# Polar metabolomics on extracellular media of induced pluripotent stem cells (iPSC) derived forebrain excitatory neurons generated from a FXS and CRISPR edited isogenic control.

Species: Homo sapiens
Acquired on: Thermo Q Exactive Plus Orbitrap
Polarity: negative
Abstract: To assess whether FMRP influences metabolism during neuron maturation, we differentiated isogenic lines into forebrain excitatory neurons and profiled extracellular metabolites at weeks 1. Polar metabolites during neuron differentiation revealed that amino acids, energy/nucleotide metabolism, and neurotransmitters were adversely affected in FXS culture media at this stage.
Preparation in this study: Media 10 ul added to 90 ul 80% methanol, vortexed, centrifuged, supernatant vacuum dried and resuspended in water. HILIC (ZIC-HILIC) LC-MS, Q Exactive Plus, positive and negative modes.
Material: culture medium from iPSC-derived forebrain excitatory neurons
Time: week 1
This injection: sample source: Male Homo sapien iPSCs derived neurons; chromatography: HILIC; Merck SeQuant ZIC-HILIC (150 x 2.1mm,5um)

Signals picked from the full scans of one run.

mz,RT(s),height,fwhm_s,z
198.808,456,7.5e4,17,-
144.865,456,7.1e4,14,-
218.104,456,6.6e4,17,-
252.942,456,6.5e4,12,-
170.828,456,6.0e4,13,-
104.024,456,5.1e4,7,-
264.781,456,4.9e4,10,-
293.891,456,3.5e4,9,-
290.906,456,3.4e4,13,-
370.869,457,7.2e4,10,-
377.086,458,2.4e5,20,1
148.863,458,1.6e5,9,-
268.801,458,1.2e5,13,-
135.944,458,8.3e4,138,-
177.859,458,8.2e4,17,-
154.946,458,7.6e4,16,-
266.804,458,7.5e4,13,-
374.027,458,4.5e4,7,-
346.879,458,4.4e4,12,1
214.048,458,4.3e4,12,-
260.787,458,4.3e4,10,-
153.030,458,3.5e4,10,-
284.049,459,2.4e5,12,-
250.093,459,2.3e5,10,1
142.050,459,1.9e5,33,-
363.023,459,1.4e5,10,1
200.806,459,1.0e5,16,-
112.922,459,8.8e4,17,-
206.072,459,7.9e4,10,-
270.798,459,7.4e4,13,-
316.081,459,6.0e4,7,-
187.097,459,6.0e4,56,-
362.027,459,5.9e4,10,-
128.899,459,5.1e4,19,-
129.038,459,5.0e4,14,-
182.856,459,4.9e4,16,-
167.057,459,4.4e4,14,-
98.060,459,4.4e4,10,-
74.961,459,4.3e4,25,-
267.035,459,4.1e4,10,-
376.024,459,3.9e4,6,-
384.078,459,3.8e4,9,-
212.839,459,3.6e4,9,-
154.880,459,3.6e4,7,-
360.030,459,3.5e4,10,-
320.743,459,3.4e4,9,-
306.013,459,3.4e4,9,-
112.984,459,3.3e4,12,-
215.068,459,3.2e4,6,-
236.114,460,2.3e5,9,1
379.115,460,2.3e5,8,1
338.050,460,1.4e5,7,1
230.801,460,2.9e4,10,-
134.864,461,2.3e5,29,-
162.838,461,2.1e5,25,-
211.973,461,1.2e5,9,-
213.971,461,9.1e4,9,-
218.067,461,9.1e4,16,-
102.018,461,7.8e4,22,-
165.074,461,3.8e4,13,-
112.998,461,3.4e4,10,-
214.880,461,2.9e4,7,-
84.044,461,2.9e4,13,-
160.841,462,2.3e5,23,-
116.034,462,1.5e5,20,-
169.833,462,1.0e5,25,-
136.862,462,9.7e4,28,-
172.035,462,9.7e4,13,-
174.828,462,4.6e4,28,-
220.083,462,3.3e4,6,-
215.056,462,3.1e4,6,-
247.920,462,3.1e4,7,-
260.980,462,4.2e4,7,-
170.832,464,2.5e5,29,-
338.063,464,1.8e5,10,1
168.835,464,1.7e5,28,-
172.829,464,1.6e5,29,-
396.021,464,6.6e4,8,1
219.034,464,6.5e4,13,-
345.080,464,6.4e4,12,1
227.951,464,6.1e4,7,-
171.830,464,5.3e4,6,-
319.007,464,4.8e4,10,1
215.093,464,4.3e4,22,-
245.924,464,4.1e4,6,-
88.003,464,3.9e4,12,-
167.107,464,2.9e4,6,-
117.018,465,1.6e5,29,-
163.039,465,6.7e4,49,-
175.996,465,5.0e4,7,-
258.982,465,3.6e4,8,-
177.993,465,3.1e4,6,-
229.948,465,3.1e4,9,-
371.137,465,6.9e4,8,1
353.014,465,3.2e4,7,-
211.097,467,4.0e4,6,-
368.125,467,8.7e4,10,-
246.922,468,1.6e5,12,-
217.037,468,1.2e5,22,-
295.056,468,1.1e5,7,1
210.945,468,5.2e4,10,-
436.096,468,4.0e4,7,-
295.007,468,3.3e4,7,-
248.919,468,1.1e5,11,-
311.033,468,5.8e4,7,-
178.006,469,1.5e5,12,-
135.030,469,7.5e4,6,-
164.082,469,6.7e4,13,-
293.011,469,6.6e4,9,-
151.062,469,6.1e4,9,-
331.002,469,3.7e4,10,-
180.077,469,3.6e4,17,-
115.050,469,3.4e4,27,-
119.946,469,3.3e4,13,-
339.032,469,3.2e4,6,-
216.089,471,1.4e5,49,-
118.044,471,1.3e5,14,-
147.030,471,8.1e4,43,-
229.084,471,7.6e4,4,-
142.040,471,7.5e4,9,-
211.074,471,7.1e4,10,-
317.050,471,6.6e4,8,-
149.035,471,5.2e4,7,-
244.083,471,5.1e4,13,-
217.072,471,4.7e4,19,-
253.915,471,4.7e4,6,-
230.068,471,4.7e4,6,-
227.104,471,4.7e4,9,-
147.055,471,4.6e4,10,-
148.062,471,4.5e4,14,-
308.116,471,4.3e4,12,-
278.116,471,4.2e4,4,-
97.028,471,3.3e4,6,-
108.032,471,3.1e4,7,-
240.100,471,3.1e4,6,-
244.120,471,3.0e4,6,-
256.084,471,2.9e4,7,-
421.144,471,4.8e4,9,1
330.004,472,6.4e4,9,-
174.008,472,6.4e4,19,-
162.030,472,5.2e4,25,-
329.006,472,4.9e4,9,-
126.019,472,3.0e4,7,-
162.055,472,2.9e4,12,-
245.095,473,3.9e4,10,-
146.054,474,8.5e4,7,-
193.065,474,7.4e4,10,-
135.029,474,6.9e4,30,-
535.156,474,5.9e4,10,-
182.046,474,5.7e4,17,-
76.003,474,5.4e4,7,-
223.073,474,5.4e4,12,-
261.067,474,5.0e4,10,-
177.041,474,4.9e4,12,-
413.085,474,4.7e4,9,-
414.083,474,3.9e4,10,-
216.098,474,3.7e4,16,-
120.995,474,3.2e4,27,-
239.068,474,3.0e4,4,-
519.178,474,7.3e4,10,1
416.096,474,4.5e4,13,-
378.137,475,1.9e5,10,1
295.097,475,1.8e5,10,1
400.132,475,1.8e5,10,1
207.080,475,1.6e5,13,-
158.043,475,1.2e5,17,-
394.115,475,1.1e5,10,1
412.088,475,1.1e5,9,-
293.029,475,1.1e5,10,-
275.056,475,8.3e4,16,1
329.139,475,7.7e4,10,-
422.114,475,5.6e4,13,1
295.024,475,4.8e4,10,-
146.965,475,4.7e4,14,-
191.981,475,4.4e4,6,-
553.129,475,4.4e4,12,1
117.055,475,3.7e4,10,-
275.065,475,3.1e4,10,-
541.173,475,3.0e4,10,-
119.047,477,1.8e5,13,-
122.063,477,1.4e5,13,-
460.168,477,8.7e4,13,-
292.017,477,5.7e4,12,-
400.119,477,3.5e4,14,-
158.126,477,3.4e4,10,-
152.071,477,3.0e4,7,-
158.060,477,2.9e4,6,-
305.104,477,1.3e5,13,-
237.091,478,2.4e5,30,-
281.073,478,1.4e5,14,1
158.030,478,6.8e4,20,-
129.018,478,6.7e4,33,-
180.033,478,5.3e4,23,-
165.074,478,4.6e4,23,-
439.142,478,3.1e4,16,-
290.088,478,1.9e5,13,-
281.061,478,3.5e4,13,-
265.148,480,4.5e4,30,-
90.932,480,3.7e4,17,-
103.039,480,3.7e4,9,-
133.991,480,3.6e4,12,-
340.071,480,3.5e4,16,-
151.075,480,3.5e4,35,-
262.094,480,3.3e4,19,-
580.183,480,3.1e4,13,1
213.186,480,3.0e4,7,-
150.055,480,3.0e4,6,-
212.053,481,1.1e5,20,-
118.009,481,7.1e4,7,-
123.901,481,4.5e4,26,-
197.093,481,3.6e4,14,-
303.055,481,3.6e4,13,-
238.095,481,3.0e4,16,-
271.091,482,2.1e5,9,1
200.053,482,1.6e5,16,-
118.057,482,7.5e4,13,-
317.085,482,4.6e4,9,-
307.095,482,3.7e4,16,-
155.035,484,8.9e4,13,-
307.103,484,8.6e4,18,-
117.020,484,7.6e4,6,-
135.970,484,6.4e4,116,-
94.003,484,6.1e4,9,-
162.078,484,6.0e4,16,-
135.030,484,5.6e4,9,-
154.053,484,5.3e4,22,-
205.073,484,5.3e4,13,-
132.019,484,4.9e4,13,-
135.019,484,4.8e4,6,-
115.029,484,4.6e4,19,-
104.024,484,4.2e4,9,-
140.045,484,4.1e4,14,-
118.091,484,4.0e4,7,-
137.046,484,3.7e4,7,-
227.104,484,3.6e4,3,-
112.050,484,3.5e4,14,-
166.017,484,3.4e4,25,-
220.084,484,3.2e4,9,-
79.029,484,3.2e4,7,-
143.034,485,2.1e5,30,-
329.040,485,5.7e4,15,-
167.107,485,4.5e4,30,-
200.041,485,3.9e4,12,-
267.066,485,3.8e4,27,-
76.003,485,3.7e4,6,-
339.200,487,7.0e4,29,-
258.047,487,3.8e4,9,-
169.097,488,2.5e5,27,-
242.052,488,2.0e5,13,-
176.056,488,1.3e5,32,-
283.030,488,1.1e5,16,1
154.055,488,9.6e4,6,-
89.042,488,9.2e4,14,-
162.048,488,7.8e4,25,-
187.072,488,6.8e4,17,-
349.162,488,6.7e4,16,1
92.046,488,6.6e4,13,-
417.188,488,6.3e4,25,-
192.051,488,6.0e4,23,-
176.082,488,5.7e4,7,-
546.173,488,4.1e4,19,-
180.077,488,3.9e4,12,-
154.123,488,3.4e4,10,-
154.946,488,3.2e4,7,-
307.084,488,3.1e4,23,-
153.030,488,3.0e4,10,-
220.101,488,4.9e4,16,-
122.975,490,7.9e4,61,-
316.115,490,7.1e4,25,1
399.046,490,6.8e4,47,-
139.006,490,6.3e4,27,-
141.016,490,3.7e4,14,-
172.070,490,3.5e4,6,-
77.968,490,3.4e4,20,-
248.065,490,2.9e4,9,-
155.058,491,1.7e5,23,-
359.120,491,9.2e4,12,-
95.013,491,8.1e4,27,-
196.072,491,4.7e4,23,-
90.026,491,4.6e4,48,-
401.076,491,4.4e4,14,-
118.004,491,4.0e4,9,-
98.035,491,3.9e4,10,-
117.045,491,3.5e4,6,-
331.114,491,2.1e5,55,-
119.034,492,2.0e5,29,-
160.081,492,1.7e5,23,-
547.170,492,1.6e5,15,1
83.013,492,7.8e4,29,-
286.102,492,7.1e4,10,1
108.044,492,4.9e4,93,-
111.008,492,4.7e4,35,-
87.007,494,2.3e5,53,-
110.071,494,1.9e5,52,-
125.023,494,1.7e5,27,-
195.050,494,1.6e5,16,-
99.008,494,7.7e4,35,-
361.008,494,4.7e4,18,-
308.118,494,3.1e4,13,-
146.058,495,1.1e5,14,-
154.055,495,1.1e5,16,-
154.055,495,1.0e5,20,-
159.030,495,8.3e4,52,-
114.027,495,6.5e4,29,-
124.039,495,6.4e4,91,-
97.028,495,6.2e4,25,-
227.065,495,5.3e4,6,-
79.956,495,5.2e4,14,-
211.097,495,5.2e4,40,-
133.013,495,4.4e4,14,-
249.047,495,3.7e4,7,-
357.077,495,3.7e4,12,-
158.126,495,3.4e4,16,-
90.932,495,2.9e4,12,-
239.064,496,7.4e4,9,-
163.024,497,1.1e5,14,-
101.071,497,7.9e4,13,-
228.990,497,7.1e4,39,-
126.002,497,5.7e4,13,-
344.095,497,4.1e4,18,-
366.049,497,4.1e4,25,-
151.039,497,4.0e4,38,-
163.039,497,3.8e4,10,-
468.170,497,3.7e4,12,-
365.150,497,3.1e4,19,-
323.117,497,7.8e4,13,-
335.095,497,6.9e4,12,-
356.150,497,4.5e4,10,-
103.002,498,1.7e5,17,-
72.992,498,1.6e5,16,-
230.039,498,1.4e5,13,1
157.013,498,8.5e4,13,-
110.043,498,5.9e4,84,-
301.059,498,4.8e4,13,-
126.018,498,4.7e4,33,-
203.057,498,4.3e4,9,-
218.068,498,4.3e4,17,-
170.081,498,4.2e4,74,-
319.027,498,4.2e4,15,-
380.088,498,4.2e4,10,-
370.087,498,3.4e4,15,-
99.055,498,3.4e4,7,-
152.071,498,3.1e4,22,-
381.085,499,1.5e5,9,1
481.165,499,4.8e4,10,1
292.059,500,9.1e4,10,1
154.068,500,7.1e4,10,-
361.087,500,6.7e4,11,1
459.170,500,5.4e4,10,-
84.044,500,5.4e4,23,-
356.051,500,4.6e4,17,-
490.166,500,3.4e4,13,1
297.009,500,3.1e4,9,-
201.019,501,6.2e4,19,-
207.036,501,4.5e4,20,-
168.014,501,4.2e4,9,-
311.110,501,3.9e4,12,-
365.052,503,1.2e5,43,-
434.140,503,5.2e4,9,-
132.049,503,4.8e4,14,-
103.039,503,3.6e4,54,-
466.124,504,2.1e5,12,1
299.097,504,1.5e5,12,-
96.055,504,8.9e4,62,-
185.046,504,5.9e4,25,-
104.024,504,5.9e4,14,-
223.073,504,5.7e4,10,-
212.057,504,4.9e4,25,-
257.116,504,4.4e4,8,-
79.029,504,4.3e4,16,-
222.078,504,3.9e4,16,-
115.014,504,3.8e4,10,-
144.019,504,3.8e4,6,-
149.054,504,3.7e4,19,-
246.100,504,3.7e4,17,-
224.068,504,3.2e4,6,-
117.055,504,3.2e4,33,-
185.041,504,3.0e4,7,-
227.992,505,1.7e5,74,-
146.071,505,1.6e5,35,-
114.018,505,1.5e5,20,-
213.089,505,1.3e5,27,-
183.067,505,1.1e5,27,-
188.057,505,9.5e4,81,-
117.020,505,9.2e4,26,-
200.094,505,8.5e4,27,-
203.093,505,7.2e4,33,-
162.078,505,6.9e4,27,-
176.082,505,6.6e4,22,-
199.073,505,6.4e4,30,-
165.077,505,6.3e4,22,-
182.046,505,6.2e4,25,-
222.098,505,5.9e4,16,-
142.040,505,5.7e4,9,-
148.062,505,5.7e4,23,-
215.093,505,5.5e4,16,-
140.046,505,5.3e4,10,-
188.093,505,4.9e4,26,-
177.041,505,4.8e4,38,-
115.029,505,4.3e4,9,-
